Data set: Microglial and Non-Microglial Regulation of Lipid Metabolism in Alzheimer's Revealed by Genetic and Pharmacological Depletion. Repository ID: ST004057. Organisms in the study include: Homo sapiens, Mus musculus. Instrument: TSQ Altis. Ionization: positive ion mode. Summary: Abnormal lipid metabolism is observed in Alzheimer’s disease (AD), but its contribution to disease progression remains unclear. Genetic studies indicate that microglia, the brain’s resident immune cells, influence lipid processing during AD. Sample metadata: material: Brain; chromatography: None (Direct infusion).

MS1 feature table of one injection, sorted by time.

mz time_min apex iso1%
869.9 6.57 3.6e5 -
925.5 6.57 3.2e5 -
901.0 6.57 3.2e5 -
851.0 6.57 3.1e5 -
955.0 6.58 3.3e5 -
709.7 6.59 4.5e5 -
676.6 6.59 4.5e5 -
913.7 6.59 4.2e5 -
703.0 6.59 4.2e5 -
843.6 6.59 4.0e5 -
997.4 6.59 3.6e5 -
891.8 6.59 3.5e5 -
714.6 6.59 3.3e5 -
864.0 6.59 2.9e5 -
889.8 6.59 2.1e5 -
704.0 6.61 3.9e5 -
890.5 6.61 3.8e5 -
852.8 6.61 3.5e5 -
614.5 6.62 4.4e5 -
851.7 6.62 4.0e5 -
937.6 6.62 3.9e5 -
970.0 6.62 3.5e5 -
915.4 6.63 4.1e5 -
608.1 6.63 3.9e5 -
864.7 6.63 3.8e5 -
984.2 6.63 3.6e5 -
904.9 6.63 3.4e5 -
999.4 6.63 3.4e5 -
979.3 6.63 3.3e5 -
674.8 6.63 3.1e5 -
868.8 6.65 4.2e5 -
779.0 6.65 4.2e5 -
916.9 6.65 4.1e5 -
620.4 6.65 3.8e5 -
621.3 6.65 3.7e5 -
865.4 6.66 4.0e5 -
611.9 6.66 3.6e5 -
605.5 6.67 4.3e5 -
727.7 6.67 4.0e5 -
985.8 6.67 4.0e5 -
874.1 6.67 3.8e5 -
967.1 6.67 3.7e5 -
951.3 6.67 3.7e5 -
660.1 6.67 3.2e5 -
829.2 6.69 4.1e5 -
672.3 6.69 4.0e5 -
729.1 6.69 3.7e5 -
909.8 6.69 3.7e5 -
646.0 6.70 3.6e5 -
610.5 6.70 3.6e5 -
933.3 6.70 3.0e5 -
985.2 6.70 2.8e5 -
852.4 6.71 4.4e5 -
892.1 6.71 3.9e5 -
687.1 6.71 3.4e5 -
996.9 6.71 3.1e5 -
973.9 6.71 3.0e5 -
897.9 6.73 4.5e5 -
966.6 6.73 4.1e5 94
923.6 6.73 3.8e5 -
839.0 6.73 3.4e5 -
914.2 6.73 3.3e5 -
978.8 6.73 3.1e5 -
874.2 6.74 4.0e5 -
731.9 6.74 3.7e5 -
810.0 6.74 3.7e5 -
887.7 6.74 3.6e5 -
855.9 6.74 3.4e5 -
639.0 6.75 4.6e5 -
635.5 6.75 4.3e5 -
640.2 6.75 3.8e5 -
944.2 6.75 3.2e5 -
981.2 6.75 2.8e5 -
996.3 6.77 3.9e5 -
880.7 6.77 3.8e5 -
972.1 6.77 3.6e5 -
976.2 6.77 3.3e5 -
836.0 6.77 3.0e5 -
975.2 6.77 2.9e5 -
645.6 6.78 4.5e5 -
717.7 6.79 4.6e5 -
689.3 6.79 4.4e5 -
719.2 6.79 3.9e5 -
984.6 6.79 3.5e5 -
920.3 6.79 3.4e5 -
889.7 6.79 3.4e5 -
710.7 6.79 3.0e5 -
853.7 6.81 4.4e5 -
729.9 6.81 4.4e5 -
977.6 6.81 3.7e5 -
867.1 6.81 3.4e5 -
609.7 6.81 3.4e5 -
859.8 6.81 3.3e5 -
684.0 6.81 3.1e5 -
982.9 6.82 3.2e5 -
900.2 6.82 3.2e5 -
729.1 6.82 2.6e5 -
676.9 6.83 4.1e5 -
950.8 6.83 3.9e5 -
928.2 6.83 3.8e5 64
847.0 6.83 3.8e5 -
942.3 6.83 3.2e5 83
706.1 6.85 4.1e5 -
610.5 6.85 4.0e5 -
911.1 6.85 3.7e5 -
909.6 6.85 3.7e5 -
865.0 6.85 3.6e5 -
890.5 6.85 3.5e5 -
820.1 6.85 3.0e5 -
604.1 6.85 2.7e5 -
702.5 6.86 4.5e5 -
606.6 6.86 3.7e5 -
979.0 6.86 3.1e5 -
864.4 6.87 3.8e5 -
886.8 6.87 2.5e5 -
822.1 6.89 4.3e5 -
823.0 6.89 3.8e5 -
708.9 6.89 3.3e5 -
922.2 6.89 2.8e5 -
985.9 6.90 3.1e5 -
843.3 6.90 2.8e5 -
704.2 6.91 4.4e5 -
728.5 6.91 4.1e5 -
698.8 6.91 3.9e5 -
838.1 6.91 3.9e5 -
689.0 6.91 3.7e5 -
973.1 6.91 2.7e5 -
911.7 6.93 4.3e5 -
657.9 6.93 3.7e5 -
926.3 6.93 2.9e5 -
666.7 6.94 3.7e5 -
688.2 6.95 3.5e5 -
